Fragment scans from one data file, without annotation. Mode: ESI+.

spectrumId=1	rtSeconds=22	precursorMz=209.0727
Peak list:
147.0450: I = 1
209.0726: I = 100
//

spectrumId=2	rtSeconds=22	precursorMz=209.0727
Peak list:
143.0715: I = 1
209.0728: I = 100
//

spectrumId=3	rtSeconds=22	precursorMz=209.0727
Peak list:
209.0729: I = 100
209.1144: I = 6
//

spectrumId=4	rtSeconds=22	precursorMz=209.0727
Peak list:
209.0730: I = 100
//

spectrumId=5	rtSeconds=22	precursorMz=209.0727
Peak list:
209.0731: I = 100
//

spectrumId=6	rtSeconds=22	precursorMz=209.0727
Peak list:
209.0731: I = 100
//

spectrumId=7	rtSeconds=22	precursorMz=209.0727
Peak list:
147.0450: I = 1
209.0725: I = 100
//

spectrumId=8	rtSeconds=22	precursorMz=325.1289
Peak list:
137.0300: I = 100
211.0883: I = 21
//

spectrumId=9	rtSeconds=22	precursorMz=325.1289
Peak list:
137.0300: I = 100
139.0304: I = 7
211.0884: I = 20
//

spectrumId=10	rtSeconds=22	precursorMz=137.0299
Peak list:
90.0945: I = 5
118.9427: I = 2
137.0300: I = 100
//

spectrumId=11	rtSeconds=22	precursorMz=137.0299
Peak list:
90.0947: I = 6
121.0647: I = 5
137.0302: I = 100
//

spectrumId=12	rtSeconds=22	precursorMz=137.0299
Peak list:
90.0947: I = 16
137.0303: I = 100
//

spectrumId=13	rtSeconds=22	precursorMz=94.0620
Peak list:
47.0532: I = 100
94.0621: I = 46
//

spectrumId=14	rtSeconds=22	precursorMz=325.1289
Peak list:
85.0284: I = 25
137.0300: I = 100
211.0888: I = 21
//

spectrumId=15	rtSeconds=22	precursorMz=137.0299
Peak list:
90.0946: I = 24
90.9476: I = 3
118.9426: I = 4
137.0300: I = 100
//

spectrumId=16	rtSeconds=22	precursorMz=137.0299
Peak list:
90.0946: I = 31
121.0648: I = 13
137.0301: I = 100
//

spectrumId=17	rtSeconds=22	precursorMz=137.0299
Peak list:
90.0946: I = 69
137.0302: I = 100
//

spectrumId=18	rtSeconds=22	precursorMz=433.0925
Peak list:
433.0926: I = 100
//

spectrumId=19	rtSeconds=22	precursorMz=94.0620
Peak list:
47.0532: I = 100
94.0620: I = 16
//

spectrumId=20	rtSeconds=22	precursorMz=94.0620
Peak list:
47.0532: I = 100
94.0620: I = 17
//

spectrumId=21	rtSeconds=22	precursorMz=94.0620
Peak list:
47.0533: I = 100
94.0619: I = 16
//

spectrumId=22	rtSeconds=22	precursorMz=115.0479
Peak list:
70.0418: I = 3
97.0243: I = 4
97.0364: I = 1
98.0214: I = 4
115.0480: I = 100
//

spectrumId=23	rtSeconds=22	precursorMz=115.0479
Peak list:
70.0418: I = 2
97.0243: I = 4
97.0364: I = 1
98.0214: I = 4
115.0481: I = 100
//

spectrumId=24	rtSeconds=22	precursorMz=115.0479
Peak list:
70.0418: I = 3
97.0242: I = 4
97.0363: I = 1
98.0214: I = 4
115.0480: I = 100
//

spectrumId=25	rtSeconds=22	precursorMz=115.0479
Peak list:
70.0418: I = 3
97.0241: I = 4
98.0214: I = 4
115.0480: I = 100
//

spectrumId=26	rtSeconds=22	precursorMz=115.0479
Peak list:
70.0418: I = 3
97.0240: I = 4
98.0215: I = 4
115.0481: I = 100
//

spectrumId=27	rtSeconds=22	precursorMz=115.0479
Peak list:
55.0179: I = 3
70.0418: I = 3
97.0241: I = 4
98.0214: I = 4
115.0480: I = 100
//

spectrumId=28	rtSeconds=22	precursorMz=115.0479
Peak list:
55.0179: I = 6
87.0441: I = 4
97.0239: I = 4
98.0214: I = 5
115.0480: I = 100
//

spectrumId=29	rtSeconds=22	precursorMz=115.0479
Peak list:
55.0179: I = 6
87.0441: I = 4
98.0214: I = 4
115.0480: I = 100
//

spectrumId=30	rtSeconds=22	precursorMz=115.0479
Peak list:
55.0179: I = 4
98.0214: I = 5
115.0480: I = 100
//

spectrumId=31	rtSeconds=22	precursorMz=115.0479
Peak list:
97.0242: I = 1
115.0480: I = 100
//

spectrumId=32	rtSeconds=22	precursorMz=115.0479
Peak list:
115.0267: I = 1
115.0480: I = 100
115.0694: I = 1
//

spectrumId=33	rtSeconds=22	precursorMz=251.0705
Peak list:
137.0300: I = 100
251.0705: I = 2
//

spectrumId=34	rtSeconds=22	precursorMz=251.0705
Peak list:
137.0301: I = 100
//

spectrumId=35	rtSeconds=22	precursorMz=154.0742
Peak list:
89.0549: I = 100
107.0654: I = 21
136.0638: I = 26
//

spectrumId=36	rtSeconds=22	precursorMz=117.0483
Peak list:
84.9597: I = 9
117.0483: I = 100
//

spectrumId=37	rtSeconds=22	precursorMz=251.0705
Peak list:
115.0479: I = 41
122.0844: I = 12
137.0299: I = 14
141.0469: I = 31
154.0742: I = 6
202.0777: I = 100
203.0810: I = 13
209.0727: I = 34
211.0883: I = 43
251.0705: I = 9
//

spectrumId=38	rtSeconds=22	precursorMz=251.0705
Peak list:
137.0300: I = 100
//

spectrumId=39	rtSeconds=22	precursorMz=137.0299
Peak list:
74.9528: I = 1
90.0946: I = 5
90.9477: I = 1
118.9427: I = 2
137.0300: I = 100
//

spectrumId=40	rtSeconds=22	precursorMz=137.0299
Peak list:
90.0946: I = 6
137.0301: I = 100
//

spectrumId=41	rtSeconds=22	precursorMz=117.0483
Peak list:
72.0808: I = 10
84.9597: I = 12
117.0484: I = 100
//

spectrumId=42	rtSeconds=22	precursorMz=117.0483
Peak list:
84.9597: I = 16
117.0483: I = 100
//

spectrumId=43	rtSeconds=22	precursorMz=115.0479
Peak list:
97.0241: I = 1
98.0214: I = 1
115.0480: I = 100
//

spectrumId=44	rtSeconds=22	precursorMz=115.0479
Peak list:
115.0269: I = 1
115.0481: I = 100
115.0695: I = 1
//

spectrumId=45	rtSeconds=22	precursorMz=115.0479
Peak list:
98.0216: I = 1
115.0481: I = 100
//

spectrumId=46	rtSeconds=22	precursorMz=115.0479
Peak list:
115.0267: I = 1
115.0480: I = 100
115.0695: I = 1
//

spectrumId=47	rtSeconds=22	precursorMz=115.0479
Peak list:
115.0480: I = 100
//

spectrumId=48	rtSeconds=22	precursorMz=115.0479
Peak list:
87.0442: I = 2
115.0480: I = 100
//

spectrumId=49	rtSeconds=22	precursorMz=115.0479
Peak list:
55.0179: I = 4
87.0441: I = 5
115.0480: I = 100
//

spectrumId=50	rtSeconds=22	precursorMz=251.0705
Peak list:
137.0301: I = 100
251.0705: I = 2
//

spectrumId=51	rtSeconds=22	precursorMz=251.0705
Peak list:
137.0300: I = 100
//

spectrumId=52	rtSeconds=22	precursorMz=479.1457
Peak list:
125.0760: I = 7
137.0300: I = 10
365.1054: I = 100
366.1088: I = 4
479.1475: I = 3
//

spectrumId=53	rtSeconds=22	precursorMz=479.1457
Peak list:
232.0613: I = 51
233.0646: I = 3
365.1052: I = 100
366.1085: I = 12
367.1097: I = 2
479.1458: I = 10
//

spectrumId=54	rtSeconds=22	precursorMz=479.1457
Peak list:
125.0762: I = 3
137.0299: I = 16
365.1053: I = 100
//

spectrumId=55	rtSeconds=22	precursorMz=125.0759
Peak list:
60.0566: I = 69
77.0913: I = 7
78.0672: I = 100
84.9597: I = 6
89.0548: I = 4
107.0654: I = 29
125.0761: I = 24
//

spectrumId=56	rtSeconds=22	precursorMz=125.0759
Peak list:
60.0566: I = 69
78.0672: I = 100
84.9597: I = 22
107.0655: I = 31
125.0764: I = 24
//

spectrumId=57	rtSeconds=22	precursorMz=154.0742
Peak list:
60.0566: I = 5
62.9818: I = 3
89.0549: I = 100
89.0911: I = 2
90.0946: I = 14
107.0654: I = 21
123.0071: I = 2
136.0638: I = 26
137.1035: I = 4
154.0741: I = 15
//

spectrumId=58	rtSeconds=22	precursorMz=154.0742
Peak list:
60.0566: I = 6
89.0549: I = 100
90.0946: I = 11
107.0654: I = 22
136.0637: I = 27
154.0742: I = 15
//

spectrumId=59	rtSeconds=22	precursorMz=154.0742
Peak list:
89.0549: I = 100
90.0946: I = 11
107.0655: I = 21
136.0638: I = 25
154.0741: I = 12
//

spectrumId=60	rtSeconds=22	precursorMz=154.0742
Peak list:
89.0548: I = 100
107.0654: I = 20
136.0637: I = 25
//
